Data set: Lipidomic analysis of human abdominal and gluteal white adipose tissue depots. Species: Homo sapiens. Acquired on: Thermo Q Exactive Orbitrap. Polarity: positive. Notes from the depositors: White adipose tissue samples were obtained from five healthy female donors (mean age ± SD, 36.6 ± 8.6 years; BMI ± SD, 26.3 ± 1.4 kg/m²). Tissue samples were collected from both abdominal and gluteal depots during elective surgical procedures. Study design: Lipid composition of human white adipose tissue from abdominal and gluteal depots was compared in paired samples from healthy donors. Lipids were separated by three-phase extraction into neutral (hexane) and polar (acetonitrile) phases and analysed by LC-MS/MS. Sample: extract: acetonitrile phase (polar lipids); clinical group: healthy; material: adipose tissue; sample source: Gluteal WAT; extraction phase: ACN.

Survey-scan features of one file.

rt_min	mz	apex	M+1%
8.74	792.578	5.0e5	43
8.74	828.553	4.6e5	49
8.74	339.290	3.2e5	-
8.74	494.567	2.1e5	32
8.74	775.550	1.8e5	35
8.74	797.532	1.4e5	59
8.74	846.524	1.4e5	-
8.74	819.514	7.7e4	-
8.74	628.553	7.5e4	-
8.74	526.362	6.2e4	-
8.74	709.827	5.1e4	-
8.74	520.334	4.5e4	-
8.74	370.295	4.5e4	-
8.78	890.577	2.9e5	-
8.78	808.515	2.1e5	52
8.78	738.509	1.7e5	-
8.78	830.494	9.1e4	-
8.78	530.442	7.0e4	-
8.78	395.289	5.7e4	-
8.78	270.215	4.5e4	-
8.83	727.578	1.5e5	55
8.83	698.501	1.3e5	-
8.87	409.311	1.5e5	-
8.87	538.557	6.1e4	-
8.92	481.474	1.0e5	-
8.92	511.378	6.4e4	-
8.92	725.521	5.6e4	-
8.92	553.198	5.4e4	-
8.92	424.203	5.0e4	-
8.92	414.868	4.7e4	-
8.92	284.911	4.4e4	-
8.96	677.561	5.8e5	45
8.96	802.537	3.7e5	47
8.96	688.494	8.4e4	-
8.96	479.263	5.9e4	-
8.96	344.300	4.2e4	-
9.01	714.508	1.8e5	-
9.01	464.896	6.6e4	-
9.01	615.489	5.8e4	-
9.01	301.901	5.5e4	-
9.01	316.212	5.4e4	-
9.01	640.835	5.0e4	-
9.05	498.903	3.4e5	-
9.05	634.878	1.5e5	-
9.05	738.545	1.2e5	-
9.05	560.873	6.3e4	-
9.05	834.530	5.6e4	-
9.05	561.111	4.4e4	-
9.10	689.498	9.0e4	-
9.10	305.913	5.9e4	-
9.10	719.855	5.0e4	-
9.10	265.217	5.0e4	-
9.10	755.544	4.6e4	-
9.14	335.126	4.1e5	-
9.14	566.890	2.3e5	-
9.14	795.574	2.0e5	-
9.14	774.528	1.7e5	-
9.14	425.216	1.7e5	-
9.14	299.111	1.6e5	-
9.14	790.538	1.0e5	-
9.14	721.586	9.3e4	-
9.14	417.347	6.8e4	-
9.14	546.832	6.0e4	-
9.14	349.061	6.0e4	-
9.18	924.271	4.8e5	87
9.18	764.525	2.0e5	-
9.18	688.527	1.1e5	-
9.18	702.865	1.0e5	-
9.18	412.854	6.2e4	-
9.18	385.155	5.9e4	-
9.23	738.509	2.5e5	-
9.23	459.384	1.4e5	-
9.23	372.067	7.1e4	-
9.23	429.261	7.0e4	-
9.23	261.112	6.7e4	-
9.23	256.963	6.5e4	-
9.27	880.592	4.9e5	51
9.27	715.576	3.3e5	32
9.27	858.527	2.5e5	78
9.27	863.566	1.1e5	-
9.27	786.602	7.7e4	-
9.27	306.243	5.7e4	-
9.36	1024.679	4.4e5	62
9.36	714.544	3.7e5	49
9.36	740.523	3.6e5	-
9.36	858.602	3.6e5	53
9.36	794.570	3.4e5	-
9.36	854.571	2.6e5	55
9.36	1016.508	2.4e5	-
9.36	719.571	2.3e5	45
9.36	610.578	1.7e5	-
9.36	1051.480	1.3e5	-
9.36	1029.497	1.3e5	-
9.36	449.361	1.3e5	-
9.36	659.288	1.2e5	-
9.36	370.129	8.5e4	-
9.36	460.364	8.2e4	-
9.36	594.487	7.7e4	-
9.36	404.302	6.2e4	-
9.36	260.158	6.1e4	-
